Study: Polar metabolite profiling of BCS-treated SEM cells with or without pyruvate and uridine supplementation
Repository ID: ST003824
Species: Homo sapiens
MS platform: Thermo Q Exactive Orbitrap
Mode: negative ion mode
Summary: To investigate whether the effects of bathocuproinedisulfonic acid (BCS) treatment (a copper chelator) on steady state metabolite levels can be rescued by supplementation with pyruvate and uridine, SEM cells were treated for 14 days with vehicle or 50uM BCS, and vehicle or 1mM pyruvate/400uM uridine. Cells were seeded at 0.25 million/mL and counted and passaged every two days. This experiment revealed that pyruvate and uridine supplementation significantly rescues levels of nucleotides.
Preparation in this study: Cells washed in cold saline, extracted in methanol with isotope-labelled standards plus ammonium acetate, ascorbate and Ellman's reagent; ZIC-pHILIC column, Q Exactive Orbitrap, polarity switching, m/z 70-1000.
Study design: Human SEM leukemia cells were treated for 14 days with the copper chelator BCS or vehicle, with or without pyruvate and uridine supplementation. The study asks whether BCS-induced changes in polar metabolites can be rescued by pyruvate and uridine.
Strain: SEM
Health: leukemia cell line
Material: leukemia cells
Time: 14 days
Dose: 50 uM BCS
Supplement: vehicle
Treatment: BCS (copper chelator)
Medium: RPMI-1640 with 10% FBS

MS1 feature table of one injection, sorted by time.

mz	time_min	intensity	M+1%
446.003	8.80	7.4e4	16
163.073	8.80	9.9e5	-
85.029	8.80	8.9e5	-
364.056	8.80	6.3e5	-
138.015	8.80	4.0e5	-
148.033	8.80	3.2e5	-
203.020	8.80	2.8e5	-
101.061	8.80	2.3e5	-
171.103	8.80	2.0e5	-
93.034	8.80	1.9e5	-
95.980	8.80	1.8e5	-
137.007	8.80	1.8e5	-
121.012	8.80	1.5e5	-
150.002	8.80	9.9e4	-
135.971	8.80	8.4e4	-
346.992	8.80	7.9e4	-
219.014	8.80	7.4e4	-
199.097	8.80	6.8e4	-
268.017	8.80	6.3e4	-
303.036	8.80	6.0e4	-
361.039	8.82	6.0e4	-
157.123	8.83	8.6e5	-
220.179	8.83	3.1e5	-
353.053	8.83	2.6e5	22
364.069	8.83	2.3e5	-
435.078	8.83	1.8e5	18
165.033	8.83	1.5e5	-
205.160	8.83	1.1e5	-
197.977	8.83	1.1e5	-
172.958	8.83	9.4e4	-
431.011	8.83	7.9e4	-
545.079	8.83	7.7e4	-
353.089	8.83	6.9e4	-
93.019	8.83	6.5e4	-
523.098	8.83	6.2e4	-
380.048	8.83	6.0e4	-
321.046	8.85	1.6e5	-
458.902	8.85	6.5e4	-
142.014	8.85	6.3e4	-
401.057	8.87	6.3e5	16
408.059	8.88	6.7e5	-
347.026	8.88	4.3e5	18
76.970	8.88	3.4e5	-
245.030	8.88	3.1e5	12
381.031	8.88	2.9e5	-
233.030	8.88	2.0e5	-
265.056	8.88	2.0e5	-
392.036	8.88	1.6e5	-
242.080	8.88	1.2e5	-
118.014	8.88	1.1e5	-
292.072	8.88	1.1e5	-
448.122	8.88	1.0e5	-
219.070	8.88	9.8e4	-
410.045	8.88	8.2e4	35
118.041	8.88	6.9e4	-
294.179	8.88	6.4e4	-
281.015	8.88	6.2e4	-
439.148	8.90	7.8e5	21
281.248	8.90	1.0e5	-
235.170	8.90	7.0e4	-
192.023	8.90	1.1e6	-
88.040	8.90	1.1e6	-
171.006	8.90	8.2e5	-
318.096	8.90	4.7e5	10
165.019	8.90	3.3e5	-
92.047	8.90	2.6e5	-
256.095	8.90	1.9e5	-
159.066	8.90	1.3e5	-
425.086	8.90	1.1e5	-
130.998	8.90	9.8e4	-
338.016	8.90	6.3e4	-
396.961	8.92	8.8e5	15
257.981	8.92	5.2e5	16
264.160	8.92	1.2e5	-
260.992	8.92	8.1e4	-
308.981	8.92	7.1e4	-
363.056	8.92	6.3e4	-
349.058	8.93	1.2e6	12
391.032	8.93	1.1e6	-
390.036	8.93	4.0e5	-
390.048	8.93	3.2e5	-
383.986	8.93	3.0e5	32
348.062	8.93	2.4e5	-
210.033	8.93	1.9e5	-
665.122	8.93	1.7e5	32
389.034	8.93	1.4e5	-
432.024	8.93	1.4e5	38
278.998	8.93	1.2e5	-
327.033	8.93	8.0e4	-
331.555	8.93	7.0e4	-
347.044	8.93	6.7e4	-
254.034	8.93	6.6e4	-
453.014	8.93	6.2e4	-
261.149	8.93	6.1e4	-
382.964	8.93	6.1e4	-
392.052	8.94	3.8e5	-
361.022	8.94	8.9e4	-
389.053	8.94	8.0e4	-
382.984	8.94	7.2e4	-
71.014	8.95	1.2e6	-
365.036	8.95	9.5e5	11
102.019	8.95	5.5e5	-
201.021	8.95	4.9e5	-
341.073	8.95	2.9e5	-
615.183	8.95	2.6e5	15
305.051	8.95	2.0e5	-
321.015	8.95	1.1e5	-
409.009	8.95	1.1e5	-
357.027	8.97	2.2e5	-
607.939	8.97	1.1e5	29
436.024	8.97	7.3e4	-
557.143	8.97	6.3e4	-
664.119	8.97	9.0e5	-
432.127	8.97	7.0e5	-
381.981	8.97	6.8e5	-
381.110	8.97	3.3e5	-
608.160	8.97	2.9e5	18
362.051	8.97	2.4e5	-
489.068	8.97	2.0e5	-
562.954	8.97	2.0e5	-
239.060	8.97	2.0e5	-
302.035	8.97	1.6e5	-
358.996	8.99	9.4e4	-
343.042	8.99	6.1e4	-
182.009	9.00	1.1e6	-
456.086	9.00	5.7e5	9
339.057	9.00	3.4e5	-
263.002	9.00	3.2e5	-
407.063	9.00	3.0e5	-
502.219	9.00	2.4e5	-
454.156	9.02	1.4e5	-
521.035	9.02	6.8e4	-
271.003	9.02	8.6e5	-
392.063	9.02	5.4e5	-
433.130	9.02	2.9e5	-
499.050	9.04	1.7e5	18
249.022	9.05	7.1e5	-
350.049	9.07	3.8e5	-
351.115	9.09	1.2e5	-
322.021	9.10	8.3e5	6
417.045	9.12	7.0e4	-
393.013	9.14	1.0e6	-
471.069	9.14	1.1e5	-
522.087	9.15	1.2e6	-
96.970	9.15	7.1e5	-
351.102	9.17	2.9e5	15
478.068	9.17	6.4e4	-
377.005	9.17	6.4e4	-
386.113	9.17	6.2e4	-
117.008	9.17	1.1e6	-
105.019	9.17	7.9e5	-
80.965	9.17	4.0e5	-
408.060	9.17	3.7e5	-
392.063	9.17	3.7e5	-
346.056	9.19	1.0e6	8
544.068	9.19	9.1e4	-
73.029	9.20	9.1e5	-
523.090	9.20	4.4e5	9
351.022	9.21	2.3e5	-
351.115	9.21	9.8e4	-
362.035	9.21	5.9e4	-
131.035	9.24	1.3e6	-
389.013	9.24	8.0e5	-
549.057	9.24	8.0e5	-
376.005	9.24	5.1e5	-
501.216	9.24	3.7e5	-
419.009	9.26	7.9e4	-
157.014	9.27	1.1e6	-
154.999	9.27	6.3e5	-
390.080	9.27	3.8e5	-
533.059	9.29	4.5e5	-
351.093	9.29	2.5e5	-
409.042	9.29	7.3e4	-
354.064	9.29	5.5e5	-
542.063	9.29	2.7e5	-
662.103	9.32	5.5e5	12
339.959	9.34	4.3e5	-
256.236	9.34	4.1e5	-
257.981	9.36	1.2e6	13
570.998	9.36	1.0e6	-
539.025	9.36	1.0e5	-
276.987	9.36	1.0e5	-
557.058	9.36	7.0e4	-
234.991	9.37	8.0e5	-
565.037	9.37	4.2e5	11
550.058	9.37	3.5e5	-
540.053	9.37	2.2e5	-
563.987	9.39	6.0e4	-
131.046	9.39	1.2e6	-
154.999	9.39	5.4e5	-
535.074	9.39	3.7e5	-
139.003	9.39	2.9e5	-
571.053	9.41	1.8e5	-
572.000	9.42	2.8e5	-
545.058	9.42	1.6e5	-
572.056	9.42	1.6e5	-
295.884	9.42	1.5e5	-
272.088	9.44	5.3e5	-
543.060	9.44	1.2e5	-
386.066	9.44	7.4e5	26
392.052	9.44	6.9e5	-
437.020	9.44	6.4e5	-
277.056	9.44	5.7e5	-
88.004	9.44	3.6e5	-
333.067	9.44	2.7e5	-
529.085	9.44	2.3e5	-
231.062	9.44	2.3e5	-
72.993	9.44	2.2e5	-
409.008	9.44	1.9e5	-
487.200	9.44	1.9e5	-
394.016	9.44	1.9e5	-
426.937	9.44	1.8e5	-
381.025	9.44	1.7e5	-
372.032	9.44	1.7e5	-
452.980	9.44	1.6e5	-
551.068	9.44	1.5e5	19
262.017	9.46	1.6e5	-
364.991	9.47	1.3e6	13
570.998	9.47	1.3e6	-
152.989	9.47	1.2e6	-
188.056	9.47	7.5e5	-
334.075	9.47	7.0e5	-
207.015	9.47	6.5e5	-
201.021	9.47	4.8e5	-
161.046	9.47	4.5e5	-
138.986	9.47	4.3e5	-
260.992	9.47	3.9e5	-
197.006	9.47	3.5e5	-
185.986	9.47	2.9e5	-
95.014	9.47	2.8e5	-
390.048	9.47	2.5e5	-
308.981	9.47	2.3e5	-
95.980	9.47	2.1e5	-
541.023	9.47	2.0e5	-
264.160	9.47	1.7e5	-
242.176	9.47	1.6e5	-
274.000	9.47	1.6e5	-
398.965	9.47	1.4e5	-
350.975	9.47	1.3e5	-
247.045	9.47	1.3e5	-
390.015	9.47	1.3e5	-
407.064	9.47	1.3e5	-
390.035	9.48	4.7e5	-
347.043	9.48	1.4e5	-
461.074	9.48	1.1e5	17
595.011	9.48	1.0e5	-
396.998	9.49	1.3e6	20
254.991	9.49	4.0e5	-
369.056	9.49	3.7e5	-
361.022	9.49	2.2e5	-
237.124	9.49	1.5e5	-
627.984	9.49	9.7e4	-
337.012	9.49	8.6e4	-
489.069	9.49	8.4e4	-
345.059	9.49	7.7e4	-
587.048	9.49	7.4e4	-
298.047	9.49	7.2e4	-
453.014	9.49	7.0e4	-
287.040	9.49	6.7e4	-
321.001	9.49	6.2e4	-
309.018	9.52	1.2e6	12
682.132	9.52	4.2e5	35
408.060	9.52	3.6e5	-
389.033	9.52	2.4e5	-
278.998	9.52	2.3e5	-
327.033	9.52	2.0e5	21
208.986	9.52	1.8e5	-
353.009	9.52	1.7e5	-
277.144	9.52	1.5e5	-
243.062	9.52	1.0e5	-
407.044	9.52	1.0e5	-
233.030	9.52	7.4e4	-
275.092	9.52	6.4e4	-
418.980	9.52	6.4e4	-
299.044	9.52	6.0e4	-
589.025	9.53	1.6e5	25
98.967	9.54	3.2e5	-
127.999	9.54	2.8e5	-
115.040	9.54	2.7e5	-
339.057	9.54	1.5e5	-
124.022	9.54	1.5e5	-
166.014	9.54	1.4e5	-
157.051	9.54	1.3e5	-
116.983	9.54	1.1e5	-
265.020	9.54	9.8e4	-
93.019	9.54	8.5e4	-
152.035	9.54	8.2e4	-
245.039	9.54	7.6e4	-
269.248	9.54	7.4e4	-
118.041	9.54	6.7e4	-
133.087	9.54	6.4e4	-
228.205	9.54	6.4e4	-
178.992	9.57	1.6e5	-
405.029	9.57	7.7e4	-
545.080	9.57	7.1e4	-
228.996	9.57	6.9e4	-
322.981	9.57	6.8e4	-
273.092	9.57	6.5e4	-
370.060	9.57	5.9e4	-
143.108	9.59	8.8e5	-
104.035	9.59	5.6e5	-
119.035	9.59	5.6e5	-
74.025	9.59	5.1e5	-
190.036	9.59	3.2e5	-
471.025	9.59	1.2e5	-
344.048	9.59	1.1e5	-
213.186	9.59	1.1e5	-
206.030	9.59	9.2e4	-
217.016	9.59	8.0e4	-
360.026	9.59	7.8e4	-
337.041	9.59	7.2e4	-
366.042	9.59	6.9e4	-
335.078	9.59	6.7e4	-
130.087	9.59	6.6e4	-
349.041	9.61	2.1e5	-
332.075	9.61	6.0e5	-
344.060	9.61	4.4e5	11
305.051	9.61	3.9e5	-
175.085	9.61	2.8e5	-
392.035	9.61	2.1e5	-
108.042	9.61	1.9e5	-
321.046	9.61	1.6e5	-
77.028	9.61	1.5e5	-
185.155	9.61	1.2e5	-
319.048	9.61	1.2e5	-
191.010	9.61	1.1e5	-
184.002	9.61	9.9e4	-
173.082	9.61	9.9e4	-
425.003	9.61	9.3e4	-
349.058	9.61	8.6e4	-
409.098	9.61	8.2e4	-
114.056	9.61	8.2e4	-
250.093	9.61	8.1e4	-
114.028	9.61	7.1e4	-
330.980	9.61	7.0e4	-
249.061	9.61	6.9e4	-
84.009	9.61	6.9e4	-
131.071	9.61	6.7e4	-
175.017	9.64	6.4e5	-
174.963	9.64	2.8e5	-
136.040	9.64	2.2e5	-
353.054	9.64	2.1e5	-
151.040	9.64	2.1e5	-
390.080	9.64	1.7e5	-
185.112	9.64	1.1e5	-
276.072	9.64	1.1e5	-
258.062	9.64	9.7e4	-
123.009	9.64	9.3e4	-
391.067	9.64	9.1e4	-
338.073	9.64	7.9e4	-
412.063	9.64	6.2e4	-
390.997	9.66	1.0e5	-
315.081	9.66	9.6e5	10
168.028	9.66	6.7e5	-
213.981	9.66	5.5e5	-
165.019	9.66	3.1e5	-
323.062	9.66	2.8e5	7
147.043	9.66	2.6e5	-
366.068	9.66	1.7e5	-
337.063	9.66	1.1e5	-
135.971	9.66	1.1e5	-
163.061	9.66	1.1e5	-
135.045	9.66	9.0e4	-
159.066	9.66	8.9e4	-
86.025	9.66	8.1e4	-
306.055	9.66	8.0e4	-
321.095	9.66	7.2e4	-
245.030	9.66	6.1e4	-
294.083	9.68	1.1e5	-
331.055	9.68	8.7e4	-
383.084	9.68	7.7e4	-
372.971	9.68	7.0e4	-
390.981	9.68	5.9e4	-
380.047	9.69	1.6e5	-
232.082	9.69	1.5e5	-
186.953	9.69	1.4e5	-
232.945	9.69	9.6e4	-
173.045	9.69	8.1e4	-
331.046	9.69	8.1e4	-
175.050	9.69	7.9e4	-
536.029	9.69	7.4e4	-
172.061	9.69	7.3e4	-
313.004	9.69	6.7e4	-
275.041	9.69	6.2e4	-
123.999	9.71	6.8e5	10
78.959	9.71	1.9e5	-
197.995	9.71	1.5e5	-
197.912	9.71	6.3e4	-
257.981	9.73	4.0e5	12
570.998	9.73	1.4e5	-
329.112	9.74	2.5e5	18
534.122	9.74	2.5e5	-
535.026	9.74	2.5e5	-
122.025	9.74	1.9e5	-
197.977	9.74	1.7e5	-
397.964	9.74	1.5e5	-
150.002	9.74	1.1e5	-
261.073	9.74	1.0e5	-
88.040	9.74	9.7e4	-
127.040	9.74	9.4e4	-
